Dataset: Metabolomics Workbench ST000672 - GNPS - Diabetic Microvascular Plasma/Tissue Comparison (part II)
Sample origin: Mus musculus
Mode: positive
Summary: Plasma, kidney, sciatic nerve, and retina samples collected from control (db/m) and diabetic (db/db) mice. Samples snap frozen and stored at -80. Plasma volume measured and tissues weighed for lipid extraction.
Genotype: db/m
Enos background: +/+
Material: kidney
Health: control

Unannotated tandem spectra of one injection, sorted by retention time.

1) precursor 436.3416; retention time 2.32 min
57.0778 = 2.4
71.0880 = 5.3
100.1164 = 3.2
113.1414 = 4.5
149.0231 = 73.9
167.0356 = 8.9
184.0712 = 8.6
279.1628 = 1.8
341.2740 = 3.9
391.2856 = 67.9
391.3256 = 6.3
401.2167 = 4.2
436.3378 = 100.0

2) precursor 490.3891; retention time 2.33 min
55.0588 = 1.5
83.0882 = 5.8
83.0994 = 1.2
100.1137 = 52.1
149.0217 = 3.2
184.0737 = 6.9
318.3115 = 1.2
341.3065 = 3.6
347.2066 = 1.8
391.2841 = 2.9
455.3254 = 7.0
472.3105 = 3.6
478.3371 = 4.3
490.3863 = 100.0

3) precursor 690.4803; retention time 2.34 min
184.0734 = 54.6
341.3112 = 2.1
505.3828 = 3.7
515.3697 = 4.7
531.3829 = 4.6
546.3345 = 2.4
546.3605 = 2.5
549.3889 = 2.1
613.2962 = 2.5
630.3463 = 3.8
630.4207 = 2.4
631.3318 = 3.2
632.4219 = 100.0
654.3830 = 3.2
655.3801 = 3.2
672.3812 = 2.6
672.4207 = 6.4
688.2059 = 2.6

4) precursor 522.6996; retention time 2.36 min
104.1095 = 5.2
132.1395 = 51.0
136.9375 = 4.4
159.0647 = 3.2
159.0722 = 9.6
184.0730 = 22.3
266.2791 = 12.4
364.2580 = 38.7
403.1888 = 15.3
459.2174 = 88.4
460.2175 = 79.2
477.2393 = 33.2
491.7916 = 8.4
492.2954 = 100.0
492.3483 = 5.6
500.8026 = 5.7
504.4129 = 62.6
506.3627 = 57.0
507.3573 = 22.8

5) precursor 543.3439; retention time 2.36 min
86.0983 = 1.4
104.1085 = 8.0
162.9504 = 4.2
174.9540 = 1.8
184.0731 = 2.5
240.0975 = 3.0
296.0641 = 1.3
316.9435 = 2.8
341.3056 = 4.3
395.1815 = 1.5
447.2940 = 2.5
459.2039 = 3.3
459.2247 = 1.2
483.1917 = 2.1
503.2467 = 2.4
506.2913 = 1.3
506.3093 = 2.0
506.3637 = 14.2
507.3716 = 1.3
513.8091 = 7.9
541.5963 = 0.9
543.3437 = 100.0

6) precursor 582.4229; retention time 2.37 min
104.1069 = 2.3
184.0735 = 11.0
506.3618 = 6.9
524.3710 = 100.0
582.4236 = 12.3

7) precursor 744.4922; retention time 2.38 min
184.0739 = 26.5
603.3912 = 2.0
603.4445 = 3.1
645.3989 = 3.1
672.4173 = 2.2
686.4395 = 100.0
709.4470 = 3.5
726.4182 = 6.3
726.4599 = 4.6
726.4833 = 2.3

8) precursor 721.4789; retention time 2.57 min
125.0019 = 0.8
184.0739 = 17.4
502.3467 = 0.7
502.3710 = 1.6
520.3774 = 0.8
538.3657 = 2.1
544.4065 = 2.0
643.3784 = 1.6
661.3134 = 2.1
661.3401 = 0.8
661.3962 = 2.0
661.4304 = 0.7
662.3495 = 1.7
677.4406 = 0.7
677.4702 = 1.0
685.4143 = 2.2
686.4380 = 33.4
703.4231 = 1.3
703.4648 = 7.2
704.4554 = 7.4
719.1724 = 0.7
721.4716 = 100.0

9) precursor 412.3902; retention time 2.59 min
59.0626 = 38.0
83.0853 = 1.1
88.1129 = 1.7
100.1116 = 7.0
184.0708 = 1.1
325.2835 = 1.3
376.3095 = 1.0
377.3192 = 1.3
388.1947 = 0.9
394.3417 = 1.5
395.3376 = 1.0
395.3563 = 1.0
412.3903 = 100.0

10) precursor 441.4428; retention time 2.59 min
88.0754 = 2.2
88.1129 = 70.2
100.1163 = 1.5
184.0716 = 6.7
230.0697 = 1.6
321.2108 = 11.4
354.3262 = 1.9
381.2435 = 9.4
383.3171 = 5.5
423.3285 = 4.2
441.4416 = 100.0

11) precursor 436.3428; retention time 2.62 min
57.0737 = 1.2
86.1004 = 1.5
113.1336 = 2.3
124.9967 = 2.6
149.0237 = 35.2
167.0331 = 7.1
184.0753 = 8.2
279.1597 = 6.1
391.2830 = 42.2
436.3486 = 100.0

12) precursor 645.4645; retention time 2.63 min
133.0850 = 19.6
177.1098 = 12.5
184.0731 = 19.3
221.1302 = 23.0
313.2761 = 12.9
341.3027 = 13.4
461.3098 = 18.2
462.3351 = 76.8
504.3335 = 38.8
504.3473 = 10.5
504.3718 = 100.0
585.3173 = 18.3
585.3462 = 20.5
586.3144 = 94.3
602.3090 = 68.0
627.3364 = 19.0
627.3676 = 52.7
628.3567 = 12.1
628.3776 = 30.4
628.4481 = 19.0
636.9575 = 34.4
637.4531 = 19.1

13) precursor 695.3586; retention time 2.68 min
59.0619 = 5.9
184.0723 = 20.2
413.2727 = 11.7
414.2702 = 9.1
467.3408 = 2.8
511.3630 = 6.5
512.3763 = 10.9
554.4482 = 3.0
580.5434 = 13.8
622.4052 = 3.2
635.3488 = 6.1
635.3808 = 3.2
636.3436 = 6.5
636.3721 = 9.3
660.3818 = 3.3
660.4233 = 46.0
677.4412 = 10.7
677.4597 = 5.0
678.4263 = 8.8
678.4579 = 5.0
693.1321 = 3.8
695.3588 = 100.0

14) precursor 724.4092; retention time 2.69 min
88.1141 = 19.9
184.0640 = 9.1
184.0725 = 8.2
184.0847 = 3.5
224.1053 = 3.9
376.3251 = 5.1
541.3841 = 57.8
637.3640 = 8.8
645.4263 = 2.2
646.4325 = 4.4
665.3788 = 23.6
666.4399 = 21.4
689.4635 = 37.7
706.3972 = 25.5
724.4117 = 100.0

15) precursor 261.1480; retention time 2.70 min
54.9935 = 15.0
98.9781 = 100.0
99.9784 = 23.6
139.9988 = 13.9
140.9991 = 20.0
141.0091 = 14.0
158.9958 = 36.1
159.0334 = 17.0
159.9675 = 17.0
160.0324 = 17.0
178.0540 = 4.5
200.0616 = 14.3
201.0250 = 4.8
201.0622 = 37.5
220.0539 = 30.0
220.0916 = 15.0

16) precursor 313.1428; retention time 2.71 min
65.0403 = 3.4
71.0866 = 4.8
91.0554 = 66.6
121.0325 = 12.5
149.0234 = 100.0
205.0888 = 42.5
271.1253 = 2.3
278.2729 = 4.8
296.2758 = 14.7

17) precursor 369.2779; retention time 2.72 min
60.0870 = 0.8
83.0892 = 1.2
88.1110 = 3.6
97.0650 = 0.7
121.1070 = 0.7
135.1202 = 0.8
147.1216 = 2.4
183.0636 = 1.8
229.1918 = 0.5
259.2387 = 0.5
268.1495 = 0.6
282.1654 = 1.7
295.1913 = 4.3
309.1961 = 0.6
309.2131 = 3.5
309.2825 = 3.5
310.1772 = 2.4
310.2841 = 16.1
351.2086 = 1.3
369.2787 = 100.0

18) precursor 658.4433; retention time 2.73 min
184.0719 = 100.0
267.1181 = 4.2
277.1394 = 11.3
499.3799 = 7.7
504.3009 = 7.7
515.7327 = 4.9
517.3901 = 95.5
598.2835 = 4.2
599.3167 = 8.4
640.3753 = 4.4
640.3989 = 14.2
656.3601 = 5.5

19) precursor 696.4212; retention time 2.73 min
184.0709 = 2.8
309.2880 = 1.1
341.3015 = 0.8
477.3456 = 0.5
513.3573 = 13.5
555.4136 = 1.9
581.5405 = 1.8
636.3643 = 1.3
636.3929 = 2.1
637.3491 = 24.9
638.3477 = 0.6
660.4279 = 1.1
661.4235 = 3.9
661.4511 = 0.9
679.4425 = 1.5
694.1815 = 0.7
696.4221 = 100.0

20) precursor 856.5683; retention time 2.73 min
184.0733 = 10.2
673.4642 = 1.3
715.5009 = 1.2
794.5614 = 0.9
796.4182 = 0.9
797.4488 = 1.2
798.4648 = 0.5
798.4866 = 0.6
802.5543 = 0.9
820.4894 = 0.7
820.5461 = 2.8
838.5580 = 23.2
853.8475 = 0.5
856.5622 = 100.0

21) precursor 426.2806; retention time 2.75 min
59.0599 = 2.0
71.0737 = 2.9
86.1007 = 4.0
88.1142 = 4.5
91.0574 = 2.5
100.1112 = 13.9
124.9982 = 11.5
134.0938 = 2.0
146.0915 = 3.1
164.1297 = 3.3
166.0666 = 7.8
171.1209 = 3.4
173.1031 = 2.3
184.0737 = 78.3
313.2776 = 6.1
356.2201 = 4.9
381.3539 = 6.8
391.3513 = 11.1
394.2501 = 3.4
409.3701 = 10.5
412.2566 = 1.8
426.2839 = 100.0

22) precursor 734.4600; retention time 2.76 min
184.0727 = 33.9
185.0763 = 5.0
344.3152 = 2.5
391.2845 = 2.6
413.2732 = 4.2
441.2299 = 2.5
505.3654 = 2.7
515.3723 = 45.3
517.3852 = 2.7
551.3716 = 76.8
551.4003 = 2.7
557.4511 = 9.5
656.3822 = 29.2
656.4203 = 4.8
656.4456 = 6.1
675.3624 = 100.0
676.4102 = 5.8
676.4565 = 11.8
698.4379 = 3.5
699.4539 = 7.1
716.4473 = 5.2
732.2261 = 3.2

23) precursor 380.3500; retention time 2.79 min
67.0549 = 4.2
84.0854 = 4.2
88.1166 = 7.8
89.0574 = 5.2
95.0878 = 5.4
102.1287 = 19.3
111.1217 = 3.9
184.0700 = 3.8
195.1206 = 24.4
201.0481 = 6.6
214.9543 = 4.1
237.1411 = 5.7
251.0541 = 10.3
279.0992 = 24.0
295.2104 = 4.8
297.1580 = 4.0
297.2011 = 6.4
320.2405 = 6.6
345.1919 = 10.3
345.3206 = 12.0
363.3228 = 100.0
380.3549 = 96.7

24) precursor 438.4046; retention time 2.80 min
59.0646 = 42.1
88.1143 = 16.6
89.0635 = 6.7
100.1103 = 14.1
109.0949 = 11.1
133.0911 = 4.1
149.0239 = 21.6
155.0258 = 8.8
184.0751 = 38.4
239.1445 = 41.0
239.1593 = 35.1
393.2780 = 14.0
397.2925 = 86.6
420.3311 = 21.7
421.3578 = 100.0

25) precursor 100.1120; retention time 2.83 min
53.0422 = 3.8
55.0576 = 100.0
83.0870 = 86.4
100.1147 = 85.1

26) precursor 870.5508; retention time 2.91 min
184.0727 = 13.3
478.3233 = 0.9
712.4418 = 0.5
794.4979 = 0.5
811.4690 = 0.9
812.4861 = 0.5
816.5154 = 0.7
824.5078 = 2.5
834.5290 = 6.1
836.5313 = 0.7
852.5288 = 14.7
870.5475 = 100.0

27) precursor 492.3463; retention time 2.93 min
60.0854 = 3.4
100.1107 = 7.5
101.1056 = 3.1
101.1136 = 7.3
102.1288 = 100.0
149.0161 = 4.1
251.0421 = 10.1
307.1040 = 2.9
307.1175 = 6.6
363.1709 = 19.6
391.2990 = 7.7
419.2438 = 3.4
475.2915 = 14.5
490.7923 = 3.7
492.3470 = 89.5

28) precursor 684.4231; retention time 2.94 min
125.0023 = 2.9
149.0178 = 2.9
171.1190 = 5.2
173.1009 = 3.2
184.0731 = 77.3
189.1269 = 6.3
313.2710 = 4.1
357.0360 = 3.8
429.0893 = 9.1
439.3355 = 5.0
543.3451 = 2.8
543.4085 = 100.0
580.2200 = 2.9
624.3345 = 12.5
625.3790 = 3.0
641.3149 = 23.1
641.3547 = 4.6
666.4050 = 7.7
666.4278 = 3.1
682.2814 = 4.2

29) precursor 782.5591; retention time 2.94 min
184.0722 = 19.1
272.1292 = 1.6
313.2792 = 2.6
539.3862 = 2.3
599.4905 = 4.6
599.5067 = 1.8
640.4269 = 1.9
641.4379 = 5.3
641.4594 = 5.3
646.4106 = 3.8
661.3365 = 1.9
704.4124 = 1.3
722.3971 = 4.7
723.4236 = 9.7
723.4576 = 5.3
723.5137 = 1.3
724.4669 = 12.4
747.4284 = 1.4
764.4363 = 2.7
764.4796 = 10.6
764.5113 = 14.1
782.5549 = 100.0

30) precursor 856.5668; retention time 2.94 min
184.0732 = 11.1
482.3451 = 0.7
673.4537 = 0.5
679.4905 = 0.6
697.5086 = 0.5
794.5511 = 1.3
797.4069 = 0.8
798.5174 = 1.1
802.5129 = 0.6
810.5530 = 0.5
820.5483 = 5.4
838.5474 = 24.2
853.8234 = 0.7
856.5668 = 100.0

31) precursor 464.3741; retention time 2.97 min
74.0953 = 83.8
74.1033 = 46.5
88.1151 = 15.1
171.1343 = 12.1
184.0769 = 100.0
207.0291 = 19.9
223.0685 = 58.5
310.3113 = 16.2
373.9790 = 8.9

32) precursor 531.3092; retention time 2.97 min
119.0858 = 3.6
129.0704 = 4.2
131.0832 = 11.7
133.1002 = 5.7
135.0824 = 3.8
145.1030 = 11.3
157.1022 = 4.1
159.1181 = 6.2
169.1056 = 6.4
171.1158 = 12.9
187.0252 = 7.3
204.0474 = 8.8
211.1496 = 3.6
223.1403 = 3.7
269.2222 = 4.0
311.2383 = 4.3
311.2499 = 13.0
340.1323 = 6.0
342.3106 = 4.5
352.1348 = 6.1
378.1572 = 6.4
514.2757 = 100.0

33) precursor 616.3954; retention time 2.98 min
100.1136 = 1.2
151.0772 = 2.0
155.0036 = 3.0
184.0684 = 0.6
225.1105 = 6.3
307.3015 = 0.7
392.2678 = 1.6
392.2959 = 9.9
475.3736 = 2.7
496.2004 = 0.9
557.2879 = 1.4
557.3258 = 15.1
616.3939 = 100.0

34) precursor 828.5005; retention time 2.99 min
184.0715 = 86.6
313.2798 = 7.2
393.2444 = 5.3
496.3326 = 5.3
625.4886 = 4.7
645.4489 = 5.3
645.4776 = 6.1
669.4739 = 16.1
687.4988 = 7.8
733.4402 = 8.0
769.4474 = 9.6
769.4866 = 4.4
770.5004 = 6.3
792.4773 = 9.0
792.5198 = 22.9
794.5012 = 6.7
810.5252 = 100.0

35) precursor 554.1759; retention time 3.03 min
73.0512 = 6.2
104.1078 = 6.3
184.0771 = 14.8
207.0304 = 5.9
223.0666 = 25.3
266.9967 = 18.1
267.0082 = 6.7
281.0503 = 17.6
355.0668 = 33.7
355.0876 = 11.1
371.0986 = 100.0
413.3113 = 5.5
537.1423 = 14.7
537.4282 = 8.4
554.1736 = 6.4

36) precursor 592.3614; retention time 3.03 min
95.0861 = 0.8
99.0441 = 1.1
125.0023 = 1.2
127.0389 = 5.5
155.0128 = 1.5
183.1037 = 0.7
184.0680 = 1.1
184.0765 = 5.3
201.0777 = 16.2
201.1141 = 1.6
294.3159 = 4.5
392.2956 = 28.6
392.3275 = 2.5
448.3166 = 4.1
451.3512 = 5.5
451.3957 = 3.5
466.3367 = 1.8
532.3450 = 1.9
534.3504 = 1.3
574.3460 = 0.7
592.3638 = 100.0

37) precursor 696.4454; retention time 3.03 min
137.0598 = 3.0
341.3050 = 3.3
351.3158 = 4.2
352.3087 = 7.0
413.2631 = 2.4
413.2820 = 2.3
414.2642 = 3.6
477.3592 = 100.0
513.3611 = 2.1
555.4081 = 2.1
618.3757 = 71.7
661.3975 = 2.1
678.4326 = 2.9
696.4493 = 22.2

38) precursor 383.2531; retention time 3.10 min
323.2257 = 100.0
341.2347 = 2.5
383.2537 = 40.5

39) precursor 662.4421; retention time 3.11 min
184.0718 = 40.3
186.0768 = 5.1
341.2934 = 20.6
521.3810 = 5.7
521.4147 = 100.0
564.4032 = 22.1
575.2595 = 8.9
602.2946 = 15.2
602.3492 = 21.3
602.3915 = 6.1
603.3497 = 27.4
644.3895 = 12.6
644.4215 = 63.7

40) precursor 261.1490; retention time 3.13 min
98.9761 = 100.0
99.9804 = 21.9
140.0043 = 21.6
141.0390 = 17.3
143.0196 = 4.4
159.0279 = 23.0
159.0389 = 27.6
159.0555 = 4.6
160.0024 = 6.9
160.0387 = 25.4
201.0278 = 10.3
201.0635 = 36.2
203.1794 = 7.8

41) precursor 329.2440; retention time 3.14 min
57.0720 = 1.6
80.9753 = 3.1
84.0775 = 0.5
98.9852 = 20.4
99.0057 = 0.8
157.0990 = 0.7
174.9939 = 10.3
175.9834 = 0.7
176.9791 = 1.8
176.9939 = 3.3
250.9978 = 5.4
252.1194 = 1.7
252.9958 = 5.8
270.1447 = 1.8
273.2697 = 1.4
312.1413 = 1.0
329.2439 = 100.0

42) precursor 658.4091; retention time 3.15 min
131.0845 = 1.1
149.0931 = 2.4
159.0812 = 1.1
177.0878 = 2.1
184.0717 = 2.0
233.1131 = 1.2
341.3045 = 6.9
369.2932 = 3.1
373.2793 = 1.5
374.2914 = 2.4
395.3201 = 2.3
517.3903 = 52.4
599.3343 = 3.4
599.3726 = 1.3
623.4857 = 1.1
640.3960 = 12.5
658.4045 = 100.0

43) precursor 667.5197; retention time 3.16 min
184.0736 = 1.3
309.2092 = 17.1
323.2250 = 21.6
383.2355 = 0.9
383.2498 = 3.1
510.3873 = 0.6
607.4957 = 18.7
632.4274 = 0.8
649.5066 = 1.2
665.3820 = 0.6
667.5162 = 100.0

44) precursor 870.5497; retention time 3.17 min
184.0725 = 14.4
632.3920 = 0.7
672.4214 = 0.7
693.4809 = 0.5
729.4930 = 0.5
744.4466 = 1.4
794.4938 = 3.0
808.5533 = 0.6
811.4643 = 0.6
818.5282 = 0.8
834.5256 = 2.6
836.5419 = 1.2
852.5378 = 12.6
867.7693 = 0.7
870.5467 = 100.0

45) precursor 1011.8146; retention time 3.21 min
184.0676 = 2.4
309.2057 = 7.8
383.2491 = 4.3
635.4869 = 4.5
653.4974 = 6.8
667.4639 = 4.6
667.5131 = 100.0
727.4758 = 3.6
727.5250 = 7.2
727.5463 = 2.4
854.5388 = 10.3
951.7844 = 2.7
1008.8830 = 2.8
1011.8179 = 67.1

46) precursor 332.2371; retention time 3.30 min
80.9731 = 1.1
88.1131 = 1.2
92.0608 = 1.2
119.0817 = 1.4
119.0910 = 1.4
149.0593 = 23.3
151.0250 = 4.7
240.2780 = 2.0
271.9393 = 12.5
315.1224 = 2.2
315.1620 = 9.0
315.2916 = 15.7
332.2369 = 100.0

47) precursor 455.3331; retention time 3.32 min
184.0728 = 5.9
302.1484 = 18.4
413.2732 = 14.4
414.2662 = 100.0
419.2610 = 4.8
437.4309 = 3.3
455.3351 = 65.2

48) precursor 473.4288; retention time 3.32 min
59.0626 = 2.7
88.1181 = 2.4
184.0755 = 11.5
284.2926 = 2.8
301.1357 = 2.9
413.2683 = 100.0
414.2661 = 2.8
414.2791 = 2.5
415.2704 = 13.6
473.4325 = 8.2

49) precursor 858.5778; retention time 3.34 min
184.0735 = 8.2
185.0777 = 1.1
655.4919 = 0.9
673.5043 = 2.0
675.4578 = 3.8
771.4700 = 0.8
782.5168 = 0.7
799.4452 = 3.6
799.4754 = 2.4
800.4413 = 0.6
800.5395 = 0.8
812.5314 = 0.9
822.5325 = 2.1
822.5723 = 1.5
840.4781 = 0.9
840.5635 = 11.6
841.5308 = 0.6
858.5693 = 100.0

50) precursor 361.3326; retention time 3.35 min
98.9719 = 6.9
98.9778 = 13.9
119.0649 = 7.6
154.9302 = 8.7
163.0769 = 33.7
163.0975 = 8.9
164.0738 = 34.9
164.0867 = 8.9
240.9852 = 100.0
257.0021 = 7.5
259.0062 = 26.2
301.0484 = 24.2
361.3330 = 70.7

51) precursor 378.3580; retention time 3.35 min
57.0761 = 7.0
85.1042 = 2.8
89.0612 = 3.2
100.1173 = 3.1
101.0588 = 2.1
137.0809 = 11.6
179.0945 = 3.7
201.0483 = 9.4
225.2604 = 3.1
256.9671 = 22.5
257.9656 = 4.9
266.9655 = 3.4
279.0947 = 21.7
295.1440 = 2.4
336.1877 = 5.0
361.3320 = 100.0

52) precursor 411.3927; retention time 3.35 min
74.0631 = 1.6
88.1157 = 10.3
95.0874 = 0.9
103.1295 = 1.3
150.0286 = 7.6
151.0295 = 7.6
152.0294 = 0.8
155.0787 = 1.5
156.1359 = 2.3
168.0349 = 2.4
184.0762 = 8.0
198.1272 = 1.7
256.2520 = 2.0
256.2665 = 8.9
351.2936 = 4.6
353.2301 = 4.7
393.2950 = 6.1
394.2655 = 1.2
394.2963 = 8.6
394.3776 = 1.2
394.4056 = 1.2
411.3948 = 100.0

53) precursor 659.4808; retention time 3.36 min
89.0612 = 2.9
131.0695 = 1.3
133.0860 = 4.8
177.1150 = 3.0
184.0755 = 1.7
199.1227 = 1.6
221.1386 = 2.0
309.1804 = 1.4
385.3657 = 1.6
385.3756 = 4.2
397.2438 = 2.6
515.3103 = 6.1
518.3979 = 13.9
564.3713 = 2.5
574.3853 = 6.4
599.4066 = 1.6
600.2984 = 2.4
649.5244 = 1.3
650.9650 = 14.8
651.4720 = 4.4
657.9037 = 1.3
659.4787 = 100.0

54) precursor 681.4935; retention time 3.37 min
89.0617 = 2.2
131.0645 = 1.3
133.0872 = 3.8
177.1102 = 4.5
184.0747 = 1.7
211.0975 = 3.0
221.1384 = 2.2
355.8052 = 1.6
385.3714 = 2.8
397.2248 = 1.3
398.3227 = 1.5
505.3812 = 1.7
540.4157 = 1.3
546.8372 = 1.5
603.3821 = 3.3
646.3882 = 1.4
646.4435 = 1.2
670.8641 = 2.2
672.9780 = 9.2
673.4843 = 6.2
673.5107 = 1.2
681.4952 = 100.0

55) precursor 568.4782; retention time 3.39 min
59.0646 = 2.8
88.1141 = 1.7
177.1059 = 2.9
184.0756 = 8.0
284.2958 = 7.5
357.3316 = 5.6
550.4333 = 3.5
550.4515 = 8.7
551.4525 = 44.0
568.4708 = 100.0

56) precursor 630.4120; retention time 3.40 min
59.0634 = 2.4
137.0878 = 0.9
165.0929 = 4.4
184.0727 = 4.6
239.1280 = 10.4
284.2958 = 0.7
341.3084 = 2.2
352.3201 = 3.0
392.2824 = 1.6
392.3058 = 9.4
447.2963 = 0.8
489.4057 = 3.5
489.4276 = 1.7
517.0175 = 2.7
519.0083 = 0.9
531.0029 = 2.7
569.2570 = 8.2
570.8348 = 1.9
630.4070 = 100.0

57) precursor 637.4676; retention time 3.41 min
87.0475 = 1.3
89.0593 = 3.3
131.0691 = 0.9
133.0865 = 4.2
177.1124 = 2.0
184.0716 = 1.3
199.1236 = 1.5
221.1418 = 1.5
265.1693 = 1.2
341.3379 = 2.1
353.2258 = 0.9
377.8081 = 1.5
385.3696 = 1.0
494.3039 = 0.9
496.4013 = 1.3
502.8016 = 1.7
579.4161 = 1.3
620.3872 = 1.4
628.9514 = 14.8
629.4558 = 3.4
635.3817 = 1.2
637.4673 = 100.0

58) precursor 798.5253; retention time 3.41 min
149.0229 = 16.1
167.0353 = 4.6
184.0732 = 11.0
261.1457 = 2.4
279.1585 = 6.3
391.2842 = 70.1
408.3078 = 2.0
613.4885 = 2.5
639.4991 = 1.9
740.4962 = 1.5
762.5054 = 2.9
780.5139 = 18.3
798.5196 = 100.0

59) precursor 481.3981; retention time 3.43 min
59.0581 = 19.5
88.1123 = 95.2
89.1134 = 59.8
89.1214 = 35.9
184.0781 = 51.6
389.2404 = 100.0
481.4043 = 69.5

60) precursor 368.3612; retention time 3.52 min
59.0630 = 85.2
84.0798 = 1.8
88.1138 = 5.3
100.1180 = 3.8
102.1283 = 3.3
223.1018 = 4.4
225.1260 = 1.9
280.0923 = 5.1
294.1580 = 2.2
309.2774 = 12.3
309.3004 = 1.7
310.3086 = 13.2
351.2537 = 5.5
351.3266 = 3.0
368.3643 = 100.0

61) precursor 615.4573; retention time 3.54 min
59.0697 = 1.0
88.1139 = 1.6
89.0616 = 2.3
133.0862 = 3.1
177.1121 = 2.8
184.0729 = 6.4
199.0850 = 1.8
199.1248 = 1.8
221.1392 = 1.3
225.1546 = 1.9
309.1972 = 2.2
341.3340 = 3.9
413.2460 = 2.6
413.2782 = 3.5
427.3298 = 1.8
431.9742 = 0.9
495.2443 = 6.6
555.2566 = 13.4
571.2947 = 4.4
606.9240 = 16.1
607.4557 = 5.2
615.4546 = 100.0

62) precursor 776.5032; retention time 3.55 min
184.0739 = 1.9
249.1828 = 0.9
277.1810 = 4.5
320.2268 = 0.6
341.3037 = 2.1
351.2166 = 0.8
591.3583 = 0.5
593.4095 = 2.4
599.4713 = 1.5
617.4770 = 16.8
635.4847 = 12.6
717.4075 = 2.9
740.4698 = 0.9
740.5048 = 0.5
758.4879 = 11.1
758.5381 = 1.3
774.0224 = 0.8
776.5008 = 100.0

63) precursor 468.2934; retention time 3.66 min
88.1160 = 0.7
89.0622 = 0.8
100.1125 = 0.7
133.0845 = 2.5
151.0214 = 2.2
177.1102 = 1.5
187.0220 = 4.4
204.0464 = 2.5
272.0670 = 1.2
283.1754 = 10.2
286.0820 = 0.8
314.1213 = 2.1
328.1452 = 1.1
342.1608 = 0.8
356.1635 = 3.7
408.3372 = 1.4
412.2174 = 3.2
433.4243 = 2.6
451.3562 = 2.5
451.3900 = 0.7
451.4096 = 1.4
468.2936 = 100.0
